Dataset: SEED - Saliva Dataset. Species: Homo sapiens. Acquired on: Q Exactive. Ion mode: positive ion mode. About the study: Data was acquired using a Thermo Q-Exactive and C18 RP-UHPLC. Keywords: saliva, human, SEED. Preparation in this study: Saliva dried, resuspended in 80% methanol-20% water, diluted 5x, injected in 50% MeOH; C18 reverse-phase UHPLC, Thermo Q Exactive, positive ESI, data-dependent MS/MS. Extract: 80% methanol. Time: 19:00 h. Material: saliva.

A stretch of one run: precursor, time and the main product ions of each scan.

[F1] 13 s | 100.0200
50-100%:
58.998, 77.009, 82.014
5-20%:
58.954, 59.999, 83.014, 95.019
0-5%:
78.009

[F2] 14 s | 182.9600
50-100%:
158.972, 176.983
20-50%:
134.999, 162.994
5-20%:
86.097, 125.000, 140.961, 153.009, 153.102, 163.977
0-5%:
60.081, 72.081, 102.022, 110.071, 117.990, 121.076, 137.001, 156.974, 159.978, 165.102, 172.977, 180.990

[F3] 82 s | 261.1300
50-100%:
261.130
20-50%:
229.105
5-20%:
70.065, 84.960, 103.065, 136.892

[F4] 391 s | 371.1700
50-100%:
59.050, 73.065, 81.034, 99.044, 139.039, 141.055, 250.262, 347.101
20-50%:
171.041

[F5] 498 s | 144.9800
50-100%:
121.966
20-50%:
62.930
5-20%:
103.956, 144.982
0-5%:
120.965, 122.970

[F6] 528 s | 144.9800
50-100%:
121.966
5-20%:
62.930, 103.956, 144.982
0-5%:
122.971

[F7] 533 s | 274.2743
50-100%:
274.274
5-20%:
52.182, 52.705, 58.445, 60.162, 65.258, 74.123, 78.743, 88.076, 133.556, 192.247

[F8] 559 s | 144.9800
50-100%:
121.966
5-20%:
62.930, 103.956, 144.983
0-5%:
122.970

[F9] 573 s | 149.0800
50-100%:
149.082
5-20%:
121.029
0-5%:
58.909, 68.050, 105.033, 121.101

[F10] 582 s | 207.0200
50-100%:
115.964
20-50%:
133.975
5-20%:
165.992, 184.002
0-5%:
58.896, 100.944, 116.053, 116.972, 124.023, 138.981, 147.093, 148.087, 156.991, 165.114, 207.020

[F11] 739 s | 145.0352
50-100%:
122.019
20-50%:
121.966
5-20%:
62.930, 84.960, 97.008
0-5%:
78.997, 102.970, 103.956, 104.009, 118.967, 145.036
